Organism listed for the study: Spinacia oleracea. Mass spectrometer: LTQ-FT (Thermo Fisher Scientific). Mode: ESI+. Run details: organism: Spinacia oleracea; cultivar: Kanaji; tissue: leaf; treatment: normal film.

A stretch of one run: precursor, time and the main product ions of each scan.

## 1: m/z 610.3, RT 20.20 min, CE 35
195.1 194
236.3 90
365.2 146
368.2 124
397.2 994
398.3 239
436.1 126
448.2 999
449.3 213
577.3 258

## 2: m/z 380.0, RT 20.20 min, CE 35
309.9 59
311.1 286
311.9 999

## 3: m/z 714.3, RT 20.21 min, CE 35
360.0 256
561.2 358
685.6 302
695.2 483
697.1 999

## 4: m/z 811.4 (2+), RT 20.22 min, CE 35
666.1 238
679.7 342
680.4 427
722.6 180
736.6 999
737.4 145
788.0 142
1065.3 106
1164.5 187
1165.5 169

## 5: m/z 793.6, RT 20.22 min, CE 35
747.6 399
750.6 333
753.7 294
764.4 269
770.4 257
772.3 309
774.4 999

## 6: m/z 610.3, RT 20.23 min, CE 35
195.1 176
365.3 117
368.2 109
397.2 923
398.3 239
436.1 145
448.2 999
449.2 229
577.2 240
578.2 101

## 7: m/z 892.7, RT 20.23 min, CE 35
747.7 475
847.5 370
854.4 253
856.9 273
861.0 195
864.6 307
868.7 448
870.9 999
876.0 251

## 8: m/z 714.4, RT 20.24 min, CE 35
360.0 214
697.2 999

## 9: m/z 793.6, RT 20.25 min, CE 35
747.9 384
750.7 624
753.6 491
764.7 331
769.1 364
770.4 545
772.3 534
774.1 999
774.9 522

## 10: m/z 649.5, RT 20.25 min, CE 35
360.0 84
473.0 65
561.1 179
633.8 999
634.8 94
636.1 54

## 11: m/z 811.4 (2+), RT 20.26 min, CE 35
665.8 129
666.5 139
680.0 665
681.0 115
722.7 188
736.6 999
737.4 149
788.1 146
1164.5 200
1165.5 143

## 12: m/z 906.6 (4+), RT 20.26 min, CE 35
1082.3 226
1088.5 508
1109.5 122
1115.1 138
1115.8 477
1121.4 999
1122.2 126
1132.1 135
1159.7 140
1170.8 155
